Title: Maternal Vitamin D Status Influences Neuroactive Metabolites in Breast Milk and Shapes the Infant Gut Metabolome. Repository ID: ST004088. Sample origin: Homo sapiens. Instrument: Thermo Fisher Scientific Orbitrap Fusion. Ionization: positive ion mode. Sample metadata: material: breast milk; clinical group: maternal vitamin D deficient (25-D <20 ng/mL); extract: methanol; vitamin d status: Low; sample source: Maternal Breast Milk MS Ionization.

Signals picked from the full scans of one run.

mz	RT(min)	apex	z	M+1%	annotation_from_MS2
112.018	21.66	1.4e5	-	-
111.020	21.69	3.3e5	-	-
129.055	21.83	1.4e5	-	-
129.055	21.86	1.4e5	-	-
313.097	21.88	2.5e5	-	-
416.373	21.88	1.8e5	1	25
388.342	21.88	1.4e5	1	26	C22H46NO4+
129.055	21.88	1.4e5	-	-
139.988	21.89	2.8e5	-	-
184.986	21.89	1.2e5	1	6
141.983	21.91	1.1e5	1	5
439.237	21.92	3.5e5	1	26
311.126	21.92	2.5e5	1	16
129.055	22.01	1.4e5	-	-
111.020	22.14	3.2e5	-	-
139.988	22.18	2.4e5	-	-
149.023	22.39	1.3e5	-	-
279.159	22.40	1.1e5	1	17
129.055	22.52	1.6e5	-	-
129.055	22.58	1.5e5	-	-
139.988	22.82	2.6e5	-	-
129.055	22.82	1.7e5	-	-
111.020	22.83	3.4e5	-	-
267.172	22.95	2.3e5	1	15	C12H28O4P+
211.180	23.06	1.6e5	-	-
186.956	23.12	1.9e5	-	-
147.065	23.13	1.2e5	-	-
111.020	23.18	3.2e5	-	-
338.342	23.19	1.8e5	-	-	C22H43NO [M+H]+
235.169	23.27	2.6e5	1	17
147.065	23.35	1.2e5	-	-
295.227	23.64	1.7e5	1	19	C18H31O3+
136.022	23.69	1.5e5	-	-
147.065	23.79	1.1e5	-	-
295.227	23.95	1.6e5	1	22
399.250	24.06	2.9e5	1	19	C18H40O7P+
371.329	24.07	1.0e5	-	-
147.065	24.12	1.2e5	-	-
371.301	24.14	1.1e5	-	-
313.143	24.28	1.5e5	1	21	C19H21O4+
147.065	24.28	1.2e5	-	-
111.020	24.33	3.3e5	-	-
297.242	24.50	1.4e5	1	19
371.300	24.56	1.0e5	1	24
129.055	24.59	1.7e5	-	-	C6H9O3+
147.065	24.62	1.2e5	-	-
279.159	24.75	2.7e5	1	18
129.055	24.75	1.7e5	-	-	C6H9O3+
149.023	24.76	2.1e5	-	-	C8H5O3+
393.297	24.78	7.4e5	-	-
147.065	24.78	1.2e5	-	-
339.158	24.85	2.4e5	1	18
139.988	24.89	2.4e5	-	-
394.301	24.89	1.9e5	-	-
283.263	25.08	1.5e5	1	21
307.691	25.09	1.0e5	-	-
307.190	25.17	3.0e5	-	-
308.188	25.17	1.4e5	-	-
112.018	25.22	1.1e5	-	-
111.020	25.29	2.9e5	-	-
112.018	25.29	1.1e5	-	-
221.117	25.37	1.9e5	2	24
285.242	25.40	1.8e5	1	20	C17H33O3+
129.055	25.42	1.6e5	-	-	C6H9O3+
371.301	25.49	1.0e5	1	26
124.087	25.59	1.1e5	-	-	C6H10N3+
124.087	25.77	1.1e5	-	-
147.065	25.83	1.2e5	-	-
371.299	25.83	1.1e5	-	-
124.087	25.89	1.1e5	-	-
139.988	25.90	1.8e5	-	-
124.087	25.96	1.1e5	-	-
124.087	26.01	1.2e5	-	-
371.301	26.07	1.1e5	1	24
139.988	26.08	2.0e5	-	-
147.065	26.08	1.1e5	-	-
144.982	26.09	1.3e5	-	-
139.988	26.17	1.9e5	-	-
147.065	26.17	1.1e5	-	-
136.022	26.19	1.2e5	-	-
144.982	26.27	1.4e5	-	-
512.415	26.29	1.1e5	1	30
426.358	26.39	2.4e5	1	24
429.318	26.39	1.3e5	1	23
468.389	26.39	1.2e5	-	-
424.363	26.39	1.1e5	1	25
124.087	26.40	1.2e5	-	-
111.020	26.45	2.6e5	-	-
139.988	26.45	1.7e5	-	-
363.311	26.48	1.0e5	1	26	C20H43O5+
129.055	26.53	1.3e5	-	-
139.988	26.60	1.8e5	-	-
124.087	26.60	1.3e5	-	-
124.087	26.67	1.3e5	-	-	C6H10N3+
136.022	26.68	1.3e5	-	-	C7H6NS+
111.020	26.73	2.2e5	-	-
144.982	26.75	1.5e5	-	-
139.988	26.76	1.6e5	-	-
136.022	26.76	1.3e5	-	-	C7H6NS+
124.087	26.84	1.2e5	-	-
111.020	26.85	2.2e5	-	-
144.982	26.85	1.5e5	-	-
124.087	26.89	1.4e5	-	-	C6H10N3+
139.988	26.90	1.6e5	-	-
124.087	26.91	1.4e5	-	-	C6H10N3+
139.988	26.96	1.3e5	-	-
124.087	26.99	1.5e5	-	-	C6H10N3+
136.022	26.99	1.1e5	-	-
335.152	27.06	1.2e5	1	19
144.982	27.09	1.6e5	-	-
139.988	27.10	1.2e5	-	-
477.396	27.16	1.4e5	-	-
136.022	27.21	1.4e5	-	-
124.087	27.25	1.5e5	-	-	C6H10N3+
139.988	27.27	1.3e5	-	-
111.020	27.28	2.1e5	-	-
111.020	27.34	1.8e5	-	-
144.982	27.34	1.6e5	-	-
139.988	27.37	1.3e5	-	-
457.389	27.38	4.6e5	-	-
498.415	27.38	4.4e5	1	32
111.020	27.38	1.8e5	-	-
550.628	27.38	1.7e5	1	41
129.055	27.38	1.0e5	-	-
139.988	27.40	1.3e5	-	-
136.022	27.44	1.3e5	-	-
139.988	27.48	1.2e5	-	-
475.399	27.49	3.3e6	1	20
458.391	27.49	1.3e5	1	18
139.988	27.50	1.2e5	-	-
136.022	27.57	1.3e5	-	-	C7H6NS+
139.988	27.61	1.2e5	-	-
139.988	27.63	1.1e5	-	-
111.020	27.63	1.8e5	-	-
136.022	27.64	1.3e5	-	-
139.988	27.72	1.1e5	-	-
111.020	27.79	1.4e5	-	-
144.982	27.81	1.8e5	-	-
136.022	27.82	1.3e5	-	-	C7H6NS+
111.020	27.91	1.2e5	-	-
136.022	27.97	1.5e5	-	-
313.274	27.98	6.7e5	1	22
136.022	28.04	1.5e5	-	-
111.020	28.05	1.2e5	-	-
144.982	28.08	2.0e5	-	-
136.022	28.14	1.4e5	-	-	C7H6NS+
136.022	28.18	1.5e5	-	-	C7H6NS+
602.488	28.23	3.8e5	-	-
144.982	28.23	2.1e5	-	-
124.087	28.23	1.8e5	1	8	C6H10N3+
136.022	28.24	1.5e5	-	-	C7H6NS+
136.022	28.32	1.6e5	-	-
111.020	28.32	1.1e5	-	-
136.022	28.35	1.5e5	-	-
136.022	28.61	1.7e5	-	-
601.485	28.67	8.3e5	-	-
136.022	28.67	1.8e5	-	-
136.022	28.70	1.8e5	-	-
136.022	28.77	1.8e5	-	-
124.087	28.89	1.9e5	-	-
136.022	29.06	2.1e5	-	-
144.982	29.15	1.9e5	-	-
144.982	29.21	1.9e5	-	-
136.022	29.32	2.2e5	-	-
124.087	29.32	2.0e5	-	-
144.982	29.36	2.0e5	-	-
433.298	29.36	2.5e5	1	18
136.022	29.55	1.7e5	-	-	C7H6NS+
136.022	29.78	1.8e5	1	9
136.022	29.85	1.3e5	-	-
124.087	29.99	1.7e5	-	-	C6H10N3+
136.022	30.05	1.9e5	-	-
144.982	30.10	1.9e5	-	-
498.415	30.12	3.3e5	-	-
136.022	30.27	2.0e5	-	-	C7H6NS+
124.087	30.38	1.7e5	-	-	C6H10N3+
136.022	30.43	2.4e5	-	-
144.982	30.44	1.5e5	-	-
136.022	30.47	2.0e5	-	-
609.469	30.51	1.3e5	-	-
136.022	30.62	2.3e5	-	-
144.982	30.62	2.0e5	-	-
498.415	30.63	3.1e5	1	35
136.022	30.81	2.0e5	-	-
124.087	30.85	1.5e5	-	-
475.399	30.91	1.5e6	-	-
601.485	30.91	7.3e5	1	45
498.415	30.91	3.2e5	1	31
457.389	30.91	2.6e5	1	27
136.022	30.91	2.3e5	1	8
124.087	30.95	1.6e5	-	-
124.087	30.97	1.8e5	-	-
144.982	30.97	1.7e5	-	-
136.022	31.15	2.1e5	-	-
136.022	31.19	2.1e5	-	-
136.022	31.32	1.2e5	-	-
136.022	31.35	2.4e5	-	-
144.982	31.35	2.0e5	-	-
111.020	31.35	1.4e5	-	-
124.087	31.36	2.0e5	-	-
124.087	31.46	1.8e5	-	-
602.488	31.65	3.2e5	1	16
498.415	31.65	2.9e5	1	33
136.022	31.68	1.7e5	-	-	C7H6NS+
136.022	31.77	2.9e5	-	-	C7H6NS+
144.982	31.77	2.0e5	-	-
498.415	31.81	3.3e5	1	29
457.389	31.81	2.8e5	-	-
477.396	31.81	1.1e5	1	36
124.087	31.91	1.5e5	1	10
475.399	31.95	2.0e6	-	-
136.022	31.95	2.7e5	-	-	C7H6NS+
426.358	31.95	1.7e5	1	24
499.418	31.95	1.1e5	-	-
124.087	31.96	2.0e5	-	-
144.982	31.96	1.9e5	-	-
498.415	32.17	2.9e5	1	31
144.982	32.28	2.0e5	-	-
146.980	32.28	1.1e5	-	-
136.022	32.31	1.9e5	-	-	C7H6NS+
136.022	32.34	2.6e5	-	-	C7H6NS+
144.982	32.34	2.0e5	-	-
144.982	32.49	1.7e5	-	-
136.022	32.58	2.6e5	-	-
124.087	32.58	1.9e5	-	-
601.485	32.58	6.2e5	1	47
144.982	32.60	2.0e5	-	-
136.022	32.66	2.1e5	-	-
602.488	32.85	3.0e5	1	15
498.415	32.85	2.9e5	1	33
136.022	32.97	2.6e5	-	-
124.087	32.97	1.9e5	-	-	C6H10N3+
136.022	33.03	1.7e5	-	-
144.982	33.08	1.5e5	-	-
136.022	33.13	1.8e5	-	-
144.982	33.14	1.4e5	-	-
144.982	33.16	1.1e5	-	-
144.982	33.18	1.2e5	-	-
498.416	33.22	2.2e5	-	-
136.022	33.22	1.9e5	-	-
394.301	33.22	1.7e5	1	13
144.982	33.23	1.4e5	-	-
393.297	33.24	6.5e5	-	-
136.022	33.35	1.3e5	-	-
144.982	33.38	1.0e5	-	-
136.022	33.46	1.0e5	-	-
136.022	33.52	1.0e5	-	-
498.416	33.80	1.7e5	-	-
475.399	33.98	1.3e6	1	27
457.389	33.98	2.0e5	1	25
371.315	33.98	4.0e6	-	-	Di(2-ethylhexyl) adipate, C22H42O4 [M+H]+
426.358	33.98	1.6e5	1	26
601.486	34.03	5.2e5	1	48
498.416	34.03	2.5e5	1	33
498.416	34.24	2.2e5	1	35
498.416	34.37	2.2e5	1	27
394.301	34.37	1.4e5	1	13
111.020	34.43	1.2e5	-	-
111.020	34.53	1.3e5	-	-
139.988	34.58	1.4e5	-	-
601.486	34.59	5.3e5	1	44
457.389	34.59	2.3e5	1	27
498.416	34.59	2.3e5	1	31
338.342	34.59	1.3e5	1	22
141.983	34.63	1.1e5	-	-
111.020	34.66	4.9e5	1	1
475.399	34.68	3.3e6	1	26
601.485	34.68	1.0e6	1	43
498.415	34.68	7.8e5	1	32
393.297	34.68	6.8e5	1	26
457.389	34.68	5.2e5	1	33
426.358	34.68	4.7e5	1	23
338.342	34.68	3.0e5	1	23
141.983	34.68	2.5e5	-	-
112.018	34.68	1.9e5	-	-
433.298	34.68	1.0e5	1	18
111.020	34.73	1.2e6	-	-
112.967	34.73	1.2e5	-	-
102.034	34.75	1.9e5	-	-
100.510	34.77	1.7e5	-	-
307.190	34.80	1.5e6	-	-
111.020	34.80	1.5e6	-	-
277.690	34.80	7.7e5	2	25
308.188	34.80	6.4e5	1	5
298.203	34.80	6.3e5	2	28
305.691	34.80	4.5e5	2	32
327.703	34.80	4.3e5	2	32
184.986	34.80	4.3e5	1	6
457.388	34.80	2.7e5	1	29
102.034	34.80	2.6e5	-	-
112.967	34.80	2.1e5	-	-
523.872	34.80	2.0e5	2	78
494.372	34.80	1.9e5	2	79
328.701	34.80	1.7e5	-	-
246.161	34.80	1.7e5	2	29
153.993	34.80	1.6e5	1	5
167.013	34.80	1.5e5	1	5
139.018	34.80	1.4e5	1	5
125.986	34.80	1.4e5	-	-
309.186	34.80	1.1e5	2	37
139.988	34.84	1.3e6	1	4
165.991	34.84	2.6e5	1	5
158.986	34.84	1.3e5	1	5
209.013	34.84	1.3e5	-	-
184.002	34.84	1.2e5	-	-
307.691	34.85	4.3e5	-	-
207.017	34.85	3.0e5	-	-
115.964	34.85	2.5e5	-	-
308.689	34.85	2.1e5	-	-
111.522	34.85	1.2e5	-	-
111.020	34.86	1.5e6	1	0
112.018	34.86	5.7e5	-	-
255.148	34.86	1.3e5	-	-
100.510	34.87	2.4e5	-	-
156.991	34.88	3.2e5	1	4
195.993	34.91	1.2e5	1	6
111.020	34.94	1.2e6	-	-
112.018	34.96	3.7e5	-	-
146.980	34.96	1.7e5	1	5
144.982	34.98	3.5e5	-	-
165.983	34.98	1.3e5	-	-
543.983	35.00	1.8e5	1	15
223.988	35.00	1.8e5	-	-
388.342	35.00	1.4e5	1	24	C22H46NO4+
124.087	35.00	1.0e5	-	-
129.055	35.02	1.8e5	-	-
147.065	35.02	1.2e5	-	-
147.065	35.08	1.4e5	-	-
129.055	35.09	1.8e5	-	-
186.956	35.10	9.6e5	-	-
306.691	35.11	1.3e5	-	-
113.964	35.12	6.9e5	-	-
306.190	35.15	3.7e5	-	-
115.964	35.16	1.9e5	-	-
112.018	35.19	2.7e5	-	-
371.328	35.19	1.3e5	-	-
113.964	35.20	1.2e6	-	-
500.956	35.20	1.0e5	-	-
147.065	35.22	1.5e5	-	-
156.991	35.24	2.4e5	-	-
115.964	35.24	1.9e5	-	-
115.964	35.28	1.7e5	-	-
111.020	35.29	5.9e5	-	-
371.329	35.30	1.3e5	-	-
141.959	35.31	2.7e5	-	-
129.055	35.31	2.1e5	-	-
115.964	35.31	1.8e5	-	-
110.020	35.36	3.2e5	-	-
129.055	35.37	2.1e5	-	-
113.964	35.40	1.6e6	-	-
156.991	35.43	2.2e5	-	-
129.055	35.43	2.0e5	-	-
115.964	35.43	1.7e5	-	-
371.329	35.45	1.4e5	1	15
149.956	35.45	1.2e5	-	-
182.985	35.50	5.4e5	-	-
129.055	35.50	2.1e5	-	-
113.964	35.53	1.8e6	-	-
128.951	35.54	6.4e5	-	-
156.991	35.54	1.9e5	-	-
110.020	35.55	3.6e5	-	-
115.964	35.55	1.6e5	-	-
158.003	35.55	1.2e5	-	-
156.991	35.58	1.8e5	-	-
111.968	35.58	1.0e5	-	-
113.964	35.58	1.8e6	-	-
182.985	35.62	5.3e5	-	-
110.020	35.63	3.2e5	-	-
371.329	35.63	1.2e5	-	-
156.991	35.66	1.8e5	-	-
128.951	35.68	7.0e5	-	-
113.964	35.68	1.9e6	-	-
141.959	35.68	3.5e5	-	-
129.055	35.70	2.1e5	-	-
371.329	35.70	1.3e5	1	20
154.990	35.70	1.6e6	-	-
169.977	35.70	9.5e5	-	-
182.985	35.70	5.5e5	-	-
137.987	35.70	3.9e5	1	4
115.964	35.70	1.5e5	-	-
186.956	35.71	3.0e6	-	-
156.991	35.71	1.8e5	-	-
128.951	35.74	6.9e5	-	-
227.983	35.74	1.3e5	-	-
111.020	35.78	3.1e5	-	-
113.964	35.78	1.8e6	1	2
141.959	35.78	3.5e5	1	4
156.991	35.78	1.6e5	-	-
128.951	35.79	7.4e5	-	-
156.991	35.84	1.6e5	-	-
129.055	35.85	2.1e5	-	-
115.964	35.87	1.4e5	-	-
187.960	35.87	1.4e5	1	21
130.966	35.87	1.1e5	-	-
184.961	35.87	1.8e5	-	-
182.985	35.88	4.9e5	-	-
176.972	35.88	2.9e5	-	-
199.988	35.88	2.7e5	-	-
156.966	35.88	1.7e5	-	-
371.300	35.88	1.1e5	1	21
